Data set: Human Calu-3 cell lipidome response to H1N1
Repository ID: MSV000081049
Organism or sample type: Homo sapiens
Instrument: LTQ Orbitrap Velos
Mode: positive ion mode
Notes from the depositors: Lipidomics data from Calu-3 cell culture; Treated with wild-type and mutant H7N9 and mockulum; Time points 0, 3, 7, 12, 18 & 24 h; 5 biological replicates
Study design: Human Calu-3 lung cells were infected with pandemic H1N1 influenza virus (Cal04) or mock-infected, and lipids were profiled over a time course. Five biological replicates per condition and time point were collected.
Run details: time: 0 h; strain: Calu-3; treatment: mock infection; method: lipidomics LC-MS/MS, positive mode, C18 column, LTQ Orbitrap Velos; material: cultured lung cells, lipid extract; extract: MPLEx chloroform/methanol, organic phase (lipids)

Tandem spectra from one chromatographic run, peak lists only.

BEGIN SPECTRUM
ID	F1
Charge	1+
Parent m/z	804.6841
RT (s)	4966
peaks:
{183.9903, 100};
{591.3627, 12};
{605.4519, 5};
{744.7037, 4};
{745.5676, 8};
{786.9070, 11};
{787.5807, 18}
END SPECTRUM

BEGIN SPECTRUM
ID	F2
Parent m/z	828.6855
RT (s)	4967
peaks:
{183.9887, 100};
{504.5334, 6};
{768.9349, 13};
{769.7744, 9};
{785.0835, 6};
{810.7263, 21};
{811.7817, 18}
END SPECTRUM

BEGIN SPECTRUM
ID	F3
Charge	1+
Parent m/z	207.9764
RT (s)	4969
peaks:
{94.0540, 7};
{107.9737, 13};
{111.0725, 21};
{148.0072, 52};
{149.0543, 20};
{150.0890, 15};
{151.1438, 16};
{164.0752, 18};
{165.0385, 81};
{169.0100, 16};
{180.1364, 85};
{180.9592, 6};
{189.1492, 41};
{191.1406, 100};
{193.0949, 16}
END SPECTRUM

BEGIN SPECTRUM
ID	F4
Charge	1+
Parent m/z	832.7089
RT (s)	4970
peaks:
{184.0555, 100};
{185.0464, 21};
{186.0102, 17};
{281.0808, 7};
{355.1409, 19};
{450.3348, 4};
{461.7939, 7};
{561.6121, 7};
{576.7437, 7};
{602.7834, 6};
{689.3660, 5};
{705.9231, 10};
{709.4126, 5};
{748.0923, 7};
{758.8099, 4};
{772.2200, 8};
{773.2731, 19};
{786.8636, 8};
{814.4902, 31};
{815.7274, 22};
{829.2144, 5}
END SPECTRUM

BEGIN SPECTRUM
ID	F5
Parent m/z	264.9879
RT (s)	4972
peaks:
{221.9926, 7};
{222.9766, 100};
{223.9782, 53};
{224.9788, 20};
{247.9720, 5};
{264.9869, 76}
END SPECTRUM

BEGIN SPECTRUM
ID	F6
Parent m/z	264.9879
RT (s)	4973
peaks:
{137.1437, 5};
{155.1221, 5};
{163.1927, 5};
{181.0598, 13};
{191.0717, 10};
{204.1758, 13};
{205.0582, 8};
{206.1302, 5};
{209.1700, 5};
{219.2550, 13};
{221.0888, 7};
{222.0565, 8};
{223.2524, 16};
{229.1222, 12};
{237.2339, 9};
{245.0659, 6};
{246.1870, 15};
{247.2365, 100};
{248.1909, 19}
END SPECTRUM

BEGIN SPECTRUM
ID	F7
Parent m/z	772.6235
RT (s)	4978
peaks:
{184.0349, 100};
{676.5051, 5};
{682.7319, 4};
{712.7104, 7};
{713.6130, 9};
{729.5190, 10};
{736.3756, 4};
{754.4442, 9};
{755.5686, 23};
{757.0559, 4}
END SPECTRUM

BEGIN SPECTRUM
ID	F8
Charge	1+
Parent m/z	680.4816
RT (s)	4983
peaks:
{214.9779, 5};
{326.1161, 7};
{342.2755, 6};
{353.3764, 8};
{379.4549, 6};
{425.2277, 7};
{504.1607, 7};
{521.0250, 5};
{529.2863, 10};
{568.4873, 9};
{584.1908, 7};
{589.1314, 11};
{592.3843, 10};
{595.1489, 17};
{596.0859, 6};
{604.2528, 7};
{608.5708, 5};
{620.4721, 27};
{621.3043, 6};
{622.2933, 20};
{624.5019, 26};
{635.4479, 14};
{637.4266, 9};
{645.5142, 6};
{661.6734, 15};
{662.4340, 71};
{663.4318, 100};
{670.8041, 10}
END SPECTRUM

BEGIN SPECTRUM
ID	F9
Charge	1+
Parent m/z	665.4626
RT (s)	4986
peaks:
{311.2812, 5};
{491.3238, 4};
{552.4104, 6};
{553.4738, 10};
{605.3256, 8};
{606.9909, 16};
{608.5494, 31};
{609.4370, 100};
{647.4485, 23};
{648.4990, 12}
END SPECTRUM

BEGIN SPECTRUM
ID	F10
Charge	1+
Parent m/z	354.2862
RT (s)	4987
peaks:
{103.0251, 67};
{145.1084, 4};
{175.1352, 74};
{194.1091, 5};
{204.1579, 4};
{207.1091, 4};
{210.1454, 11};
{211.0210, 6};
{234.2374, 7};
{243.2572, 5};
{252.2739, 5};
{255.7680, 6};
{262.3091, 5};
{267.1567, 18};
{269.3194, 6};
{290.1069, 4};
{291.0736, 6};
{292.2809, 14};
{294.0821, 38};
{296.0674, 16};
{300.2354, 6};
{308.2628, 4};
{310.0553, 5};
{312.2657, 20};
{316.1086, 5};
{326.1974, 7};
{336.2202, 100};
{337.1962, 70}
END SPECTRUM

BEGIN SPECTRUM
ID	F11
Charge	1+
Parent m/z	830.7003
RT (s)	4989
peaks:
{183.9842, 100};
{812.6880, 12};
{813.7648, 5}
END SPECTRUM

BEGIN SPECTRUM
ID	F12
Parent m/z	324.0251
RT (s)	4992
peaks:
{264.0048, 100};
{265.0478, 45};
{266.2477, 4};
{288.2004, 4};
{305.3460, 12}
END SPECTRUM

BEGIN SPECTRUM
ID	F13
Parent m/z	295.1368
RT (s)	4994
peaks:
{95.0857, 81};
{109.1015, 67};
{121.1014, 41};
{123.0799, 49};
{123.1164, 52};
{137.0968, 81};
{137.9995, 70};
{149.1327, 53};
{162.0010, 51};
{165.0076, 45};
{178.9729, 66};
{179.0267, 88};
{180.9171, 39};
{193.0336, 43};
{197.0383, 39};
{205.9614, 56};
{207.1004, 58};
{207.9766, 59};
{224.9783, 68};
{225.0427, 37};
{235.0571, 62};
{250.9828, 42};
{251.0082, 56};
{251.9936, 57};
{277.1361, 71};
{277.1965, 100};
{277.2394, 65};
{278.3133, 37}
END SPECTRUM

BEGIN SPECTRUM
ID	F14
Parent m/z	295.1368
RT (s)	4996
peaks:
{123.0981, 6};
{151.1214, 6};
{157.1237, 5};
{177.1926, 7};
{179.1648, 5};
{191.1895, 8};
{199.2037, 4};
{221.2181, 5};
{235.1374, 31};
{236.1015, 6};
{237.1982, 10};
{249.1406, 8};
{253.1475, 15};
{277.1575, 100};
{278.1931, 13}
END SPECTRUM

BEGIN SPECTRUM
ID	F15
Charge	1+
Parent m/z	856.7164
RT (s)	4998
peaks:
{184.0081, 100};
{838.8641, 4}
END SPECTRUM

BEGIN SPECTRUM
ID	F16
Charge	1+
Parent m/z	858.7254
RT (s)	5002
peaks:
{183.9766, 100};
{185.0258, 16};
{602.5146, 8};
{798.3149, 5};
{799.6664, 5};
{800.4268, 6};
{826.5103, 4};
{827.1617, 5};
{829.4678, 4};
{840.6444, 23};
{841.6287, 33}
END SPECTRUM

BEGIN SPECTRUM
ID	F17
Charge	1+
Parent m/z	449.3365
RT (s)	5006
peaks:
{179.0147, 2};
{237.0617, 2};
{260.1432, 2};
{267.0888, 3};
{290.3075, 3};
{291.1873, 5};
{305.1506, 3};
{309.0781, 4};
{317.1407, 2};
{346.1489, 2};
{349.2881, 2};
{363.9400, 2};
{365.0887, 2};
{387.1398, 3};
{388.4540, 3};
{389.1148, 25};
{390.2259, 8};
{391.0305, 17};
{392.1036, 4};
{393.0880, 3};
{403.1259, 4};
{405.9999, 4};
{407.1521, 6};
{408.2434, 2};
{431.3121, 27};
{432.1626, 7};
{433.0396, 2};
{449.3342, 100}
END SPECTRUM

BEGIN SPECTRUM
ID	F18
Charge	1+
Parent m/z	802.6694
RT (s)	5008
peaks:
{184.0445, 100};
{560.5936, 7};
{599.2944, 4};
{701.9905, 4};
{759.8217, 5};
{784.7500, 13}
END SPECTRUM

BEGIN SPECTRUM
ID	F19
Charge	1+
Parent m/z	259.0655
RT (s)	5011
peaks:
{101.0221, 8};
{113.0112, 9};
{117.0716, 8};
{121.0680, 7};
{133.1564, 11};
{141.1731, 10};
{153.1790, 10};
{157.0585, 8};
{174.0730, 4};
{185.1618, 9};
{189.2404, 6};
{199.1281, 53};
{200.0736, 7};
{201.1420, 27};
{215.0700, 21};
{216.0750, 16};
{217.0641, 29};
{223.0674, 22};
{224.0867, 9};
{241.2047, 100};
{242.1795, 38}
END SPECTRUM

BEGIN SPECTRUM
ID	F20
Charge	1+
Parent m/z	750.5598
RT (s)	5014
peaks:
{184.0731, 100};
{185.0769, 20};
{186.0774, 6};
{398.9947, 15};
{399.9962, 13};
{400.9972, 27}
END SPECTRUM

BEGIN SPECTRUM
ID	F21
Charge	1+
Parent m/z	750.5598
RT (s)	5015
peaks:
{184.0101, 71};
{185.0793, 13};
{364.2111, 41};
{365.1078, 15};
{387.2934, 20};
{390.3224, 24};
{561.5197, 18};
{567.0930, 20};
{609.8564, 12};
{652.6211, 13};
{656.2930, 24};
{665.3270, 31};
{687.1003, 13};
{689.7563, 26};
{690.5538, 28};
{691.6138, 62};
{692.5529, 17};
{694.3918, 12};
{706.4692, 21};
{707.6707, 37};
{708.6057, 13};
{714.4519, 20};
{715.3247, 26};
{723.6965, 13};
{732.0179, 57};
{732.6487, 100};
{733.4427, 60};
{741.8942, 23}
END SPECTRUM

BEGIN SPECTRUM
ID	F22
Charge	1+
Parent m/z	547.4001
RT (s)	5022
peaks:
{133.0863, 7};
{193.0123, 16};
{263.0187, 10};
{305.1381, 100}
END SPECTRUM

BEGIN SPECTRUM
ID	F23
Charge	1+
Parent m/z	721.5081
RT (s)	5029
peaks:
{183.9743, 65};
{185.0594, 8};
{389.1336, 7};
{397.3243, 9};
{413.4256, 4};
{465.1942, 7};
{533.5436, 12};
{577.3574, 8};
{580.4897, 7};
{594.5548, 10};
{595.3409, 11};
{633.5770, 8};
{636.3409, 6};
{643.3984, 5};
{659.4032, 6};
{661.3694, 28};
{662.3375, 6};
{663.4763, 8};
{677.0544, 7};
{679.5331, 7};
{685.4685, 8};
{692.0140, 5};
{694.6770, 5};
{699.0513, 5};
{703.2753, 41};
{704.3390, 17};
{712.2478, 5};
{721.5183, 100}
END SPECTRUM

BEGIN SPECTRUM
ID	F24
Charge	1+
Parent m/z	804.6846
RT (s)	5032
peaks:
{184.0309, 100};
{311.3394, 4};
{548.1338, 5};
{591.4508, 10};
{663.7365, 4};
{718.3522, 4};
{743.9932, 8};
{744.6525, 6};
{746.8120, 5};
{761.7234, 6};
{768.5852, 4};
{786.6210, 35};
{787.5326, 27}
END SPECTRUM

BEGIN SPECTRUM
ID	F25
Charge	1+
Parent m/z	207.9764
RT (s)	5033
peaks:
{114.0831, 58};
{151.1155, 17};
{164.9120, 25};
{180.0966, 55};
{189.1191, 67};
{190.2431, 100};
{193.1918, 33}
END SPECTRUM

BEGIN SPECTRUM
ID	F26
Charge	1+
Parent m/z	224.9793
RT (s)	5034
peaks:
{100.0761, 9};
{119.0662, 14};
{165.1122, 51};
{167.0577, 11};
{181.0946, 15};
{182.0114, 16};
{207.2070, 100};
{208.2343, 28};
{209.9558, 14}
END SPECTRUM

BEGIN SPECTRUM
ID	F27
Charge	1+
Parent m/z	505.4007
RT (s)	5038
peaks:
{337.3727, 7};
{411.1459, 7};
{428.4146, 4};
{431.2304, 5};
{445.3245, 24};
{446.3307, 5};
{447.2358, 16};
{459.4693, 5};
{460.5034, 5};
{463.2971, 4};
{464.3085, 5};
{469.3377, 5};
{470.2809, 6};
{487.4371, 100};
{488.3540, 37};
{497.0290, 18}
END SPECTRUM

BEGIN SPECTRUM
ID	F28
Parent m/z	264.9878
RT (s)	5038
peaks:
{221.9925, 7};
{222.9765, 100};
{223.9780, 49};
{224.9787, 18};
{264.9868, 75}
END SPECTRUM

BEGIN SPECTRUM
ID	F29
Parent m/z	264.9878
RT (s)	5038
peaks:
{81.0403, 4};
{105.0354, 6};
{125.0029, 10};
{149.1959, 9};
{164.0284, 7};
{177.2198, 6};
{179.1524, 7};
{180.1349, 14};
{181.0398, 33};
{182.0965, 6};
{189.1227, 6};
{205.1143, 25};
{206.1359, 22};
{207.0180, 20};
{209.1749, 22};
{218.1387, 5};
{219.1803, 21};
{220.9960, 6};
{222.1422, 13};
{223.1216, 16};
{224.2684, 6};
{228.1352, 7};
{229.1416, 7};
{235.1762, 12};
{237.1859, 16};
{247.1400, 100};
{248.0570, 18};
{250.2780, 6}
END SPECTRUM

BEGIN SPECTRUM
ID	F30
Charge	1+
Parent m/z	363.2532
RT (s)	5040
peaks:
{149.0337, 18};
{195.2047, 7};
{233.2098, 4};
{247.0729, 100};
{265.1779, 23};
{275.2879, 8};
{278.0762, 5};
{302.9706, 88};
{304.2157, 5};
{305.1700, 35};
{307.2119, 11};
{317.2147, 5};
{319.2420, 8};
{321.1485, 6};
{327.2632, 6};
{328.3934, 4};
{345.2719, 65};
{346.2757, 11}
END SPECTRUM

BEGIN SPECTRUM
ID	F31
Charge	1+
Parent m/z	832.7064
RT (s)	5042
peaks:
{184.0137, 100};
{185.0227, 22};
{280.9424, 6};
{355.1028, 8};
{423.3412, 5};
{429.0387, 5};
{649.4326, 4};
{658.5997, 4};
{700.4396, 7};
{709.5870, 6};
{718.1340, 5};
{747.2599, 6};
{762.4453, 4};
{768.0183, 4};
{772.6205, 16};
{773.6106, 14};
{775.6798, 4};
{784.5310, 5};
{787.7894, 7};
{796.7035, 10};
{799.5383, 5};
{814.6644, 23};
{815.6587, 24};
{816.3531, 5}
END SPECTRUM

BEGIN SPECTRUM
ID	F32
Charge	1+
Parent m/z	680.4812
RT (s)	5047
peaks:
{425.0678, 7};
{454.5459, 9};
{508.5009, 7};
{519.4125, 9};
{520.4435, 7};
{531.4931, 6};
{537.4580, 8};
{552.3079, 7};
{570.4216, 7};
{584.3744, 14};
{595.3141, 10};
{596.2700, 7};
{604.8252, 6};
{606.4442, 12};
{616.9541, 6};
{619.7938, 15};
{620.4839, 18};
{621.3549, 8};
{622.3145, 11};
{624.4019, 66};
{636.2631, 12};
{637.6970, 17};
{642.2706, 6};
{644.1985, 17};
{648.3419, 7};
{662.3460, 87};
{663.4440, 100};
{671.4491, 17}
END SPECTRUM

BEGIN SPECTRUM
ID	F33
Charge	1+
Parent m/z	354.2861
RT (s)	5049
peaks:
{103.0789, 100};
{110.0524, 5};
{175.1102, 62};
{239.2172, 4};
{254.1194, 4};
{260.0674, 10};
{266.1685, 7};
{267.0218, 11};
{269.0815, 11};
{277.1305, 4};
{280.1368, 7};
{291.3052, 5};
{294.1007, 18};
{295.0947, 14};
{296.2184, 20};
{308.3808, 7};
{316.0308, 5};
{318.2286, 8};
{322.1466, 5};
{325.2856, 5};
{326.2127, 18};
{336.1425, 88};
{337.1275, 76}
END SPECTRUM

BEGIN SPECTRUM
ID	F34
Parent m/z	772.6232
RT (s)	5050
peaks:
{183.9573, 100};
{297.1761, 4};
{448.3435, 5};
{504.2254, 6};
{516.3876, 4};
{645.4900, 7};
{670.6666, 6};
{671.7548, 5};
{679.3907, 5};
{685.4108, 8};
{687.4315, 9};
{701.1293, 4};
{709.1587, 5};
{712.5262, 10};
{713.6528, 19};
{714.7253, 16};
{715.6747, 4};
{728.6106, 7};
{730.3984, 8};
{742.6050, 11};
{754.3873, 40};
{755.2990, 24};
{756.4237, 10};
{766.6334, 11}
END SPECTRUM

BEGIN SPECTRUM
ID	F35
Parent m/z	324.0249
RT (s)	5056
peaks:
{264.0055, 100};
{264.9845, 43};
{305.2963, 10};
{306.2070, 16};
{307.2072, 6}
END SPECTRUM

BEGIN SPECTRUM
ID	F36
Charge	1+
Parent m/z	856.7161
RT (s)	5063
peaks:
{184.0649, 100};
{838.6887, 6};
{839.5854, 4}
END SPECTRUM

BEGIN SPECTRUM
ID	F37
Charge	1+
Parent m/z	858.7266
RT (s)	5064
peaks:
{184.0856, 100};
{185.0481, 12};
{440.2742, 4};
{691.6880, 6};
{798.4374, 8};
{799.3475, 8};
{800.2893, 6};
{801.1304, 5};
{840.6311, 18};
{841.6855, 32};
{842.5632, 4}
END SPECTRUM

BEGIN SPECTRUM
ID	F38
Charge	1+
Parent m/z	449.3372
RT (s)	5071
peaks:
{181.1242, 7};
{239.0885, 7};
{267.0293, 6};
{289.0098, 6};
{290.0068, 11};
{291.1940, 15};
{309.2197, 9};
{348.7078, 8};
{361.3318, 7};
{371.4114, 7};
{375.2943, 6};
{388.4075, 11};
{389.1186, 44};
{390.1935, 13};
{391.0985, 55};
{392.0984, 6};
{393.0580, 9};
{405.1815, 10};
{406.1365, 15};
{407.3261, 21};
{413.4388, 15};
{417.2704, 9};
{421.3723, 6};
{431.2327, 100};
{432.1765, 44};
{432.9325, 9};
{434.0110, 6};
{440.4633, 11}
END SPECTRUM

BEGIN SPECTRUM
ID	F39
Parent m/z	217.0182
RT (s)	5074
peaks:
{114.1211, 5};
{115.1461, 4};
{132.9348, 11};
{147.1609, 8};
{155.1167, 71};
{157.1370, 39};
{158.1126, 21};
{173.1234, 51};
{174.9953, 13};
{182.0056, 5};
{188.2128, 10};
{189.1851, 12};
{199.1754, 100}
END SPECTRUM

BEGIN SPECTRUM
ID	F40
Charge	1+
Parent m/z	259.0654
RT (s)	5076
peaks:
{72.0613, 7};
{117.0543, 7};
{137.0262, 10};
{149.0483, 10};
{150.1799, 5};
{159.0683, 7};
{163.1202, 6};
{173.1685, 13};
{175.1661, 24};
{178.1797, 9};
{183.8842, 10};
{189.1772, 14};
{197.1254, 6};
{198.9611, 63};
{199.9901, 6};
{201.0756, 21};
{203.2419, 9};
{213.1606, 35};
{215.2589, 6};
{216.1107, 6};
{217.1124, 95};
{218.1933, 7};
{223.0693, 6};
{230.2612, 18};
{231.1265, 39};
{239.7707, 16};
{241.1685, 100};
{242.1783, 37}
END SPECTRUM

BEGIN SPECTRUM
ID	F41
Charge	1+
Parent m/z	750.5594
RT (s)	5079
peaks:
{184.0730, 100};
{185.0769, 20};
{186.0775, 6};
{205.9601, 4};
{207.9679, 5};
{387.2867, 8};
{398.9953, 14};
{399.9980, 11};
{400.9970, 28}
END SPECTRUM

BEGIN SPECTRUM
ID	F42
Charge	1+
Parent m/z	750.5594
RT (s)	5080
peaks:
{184.0353, 69};
{185.1527, 20};
{364.2966, 48};
{387.4478, 19};
{390.3635, 51};
{445.4304, 11};
{492.3693, 14};
{511.3275, 10};
{583.5649, 20};
{591.5215, 12};
{652.3607, 14};
{663.4163, 12};
{665.1248, 17};
{666.0388, 29};
{675.6406, 23};
{688.3275, 12};
{689.6328, 40};
{690.5970, 30};
{692.0908, 100};
{692.9094, 17};
{702.6158, 9};
{707.5676, 25};
{714.5154, 24};
{727.0118, 15};
{732.0614, 47};
{732.7424, 89};
{733.5720, 33};
{741.6082, 12}
END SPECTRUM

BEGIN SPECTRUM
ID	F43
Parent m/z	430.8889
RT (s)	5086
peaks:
{208.8376, 11};
{210.8369, 5};
{318.8654, 50};
{320.8681, 100};
{413.2151, 5}
END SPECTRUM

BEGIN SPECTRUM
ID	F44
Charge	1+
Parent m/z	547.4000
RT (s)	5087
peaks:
{133.0860, 9};
{193.0131, 16};
{263.0185, 9};
{305.1383, 100}
END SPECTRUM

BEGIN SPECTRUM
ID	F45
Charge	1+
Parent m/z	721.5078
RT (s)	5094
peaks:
{184.0732, 100};
{185.0940, 11};
{437.2028, 11};
{457.3319, 11};
{464.2432, 11};
{479.3034, 9};
{531.6451, 8};
{533.2946, 8};
{537.4669, 8};
{563.8900, 7};
{574.6453, 8};
{595.4893, 8};
{610.1826, 11};
{657.9576, 9};
{660.6642, 13};
{661.4393, 53};
{662.4342, 12};
{663.3336, 38};
{675.5933, 10};
{677.5314, 18};
{678.4342, 9};
{680.2241, 9};
{685.1992, 19};
{702.5674, 21};
{703.4380, 99};
{704.3832, 26};
{705.4402, 11};
{712.1669, 13}
END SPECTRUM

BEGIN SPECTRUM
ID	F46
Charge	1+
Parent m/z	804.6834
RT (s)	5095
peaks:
{183.9589, 100};
{184.9882, 9};
{591.5217, 18};
{592.9464, 5};
{621.2811, 4};
{663.4819, 13};
{717.5171, 4};
{743.8224, 7};
{744.8347, 10};
{745.8418, 6};
{769.4105, 4};
{786.6757, 9};
{787.7235, 11};
{795.6373, 4}
END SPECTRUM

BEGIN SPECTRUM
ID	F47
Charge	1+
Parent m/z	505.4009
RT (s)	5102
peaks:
{319.1382, 3};
{372.2603, 3};
{389.2900, 3};
{403.1938, 3};
{409.1144, 3};
{411.3166, 5};
{417.4345, 7};
{429.3785, 4};
{443.3232, 5};
{445.1729, 44};
{446.1151, 10};
{447.2097, 19};
{448.1940, 4};
{449.5205, 5};
{461.2384, 8};
{463.2354, 6};
{469.4025, 7};
{470.3465, 3};
{475.4438, 3};
{477.5143, 6};
{487.3659, 74};
{488.2422, 37};
{489.3593, 4};
{496.9284, 17};
{499.8410, 3};
{505.4059, 100}
END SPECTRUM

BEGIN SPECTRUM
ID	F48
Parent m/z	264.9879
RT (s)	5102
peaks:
{221.9925, 7};
{222.9765, 100};
{223.9780, 50};
{224.9788, 15};
{247.9720, 4};
{264.9868, 78}
END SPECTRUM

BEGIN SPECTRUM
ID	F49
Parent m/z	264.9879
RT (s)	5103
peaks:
{95.1077, 5};
{135.0181, 4};
{151.1173, 8};
{156.2032, 5};
{159.2056, 7};
{163.1172, 11};
{176.1803, 8};
{177.0967, 5};
{179.1067, 5};
{181.0388, 16};
{195.1452, 7};
{204.1229, 9};
{204.9564, 35};
{205.9292, 6};
{206.9881, 28};
{219.1537, 17};
{221.1581, 18};
{222.1579, 11};
{223.0600, 15};
{230.1898, 4};
{233.2102, 5};
{236.2654, 11};
{247.2290, 100};
{248.1485, 25}
END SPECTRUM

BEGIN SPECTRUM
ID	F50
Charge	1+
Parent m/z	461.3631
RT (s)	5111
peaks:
{178.0921, 13};
{179.0481, 9};
{289.2211, 39};
{303.2554, 21};
{307.3442, 19};
{315.1951, 6};
{321.3189, 11};
{359.0695, 6};
{363.2161, 8};
{384.1307, 7};
{385.4459, 8};
{387.3163, 11};
{400.2063, 11};
{401.2225, 100};
{403.2526, 46};
{404.2296, 16};
{405.3521, 20};
{415.2779, 14};
{416.9492, 12};
{419.0996, 8};
{420.2569, 9};
{425.4069, 7};
{433.3481, 13};
{443.3711, 90};
{444.3923, 62};
{445.4026, 8};
{453.7317, 11};
{459.3343, 26}
END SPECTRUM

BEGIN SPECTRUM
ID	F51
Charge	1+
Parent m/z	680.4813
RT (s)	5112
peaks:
{273.1211, 6};
{274.1887, 7};
{311.2744, 9};
{484.4196, 6};
{489.4211, 11};
{506.4056, 14};
{518.4741, 6};
{574.5935, 9};
{582.7485, 8};
{584.3244, 9};
{593.4926, 6};
{595.0770, 12};
{598.4597, 7};
{603.2338, 9};
{604.2972, 11};
{608.3909, 7};
{617.3365, 17};
{618.2316, 6};
{620.3406, 33};
{621.2714, 8};
{622.3021, 12};
{624.4833, 26};
{635.3853, 7};
{644.2407, 18};
{648.4501, 16};
{661.9218, 12};
{662.5563, 100};
{663.5152, 63}
END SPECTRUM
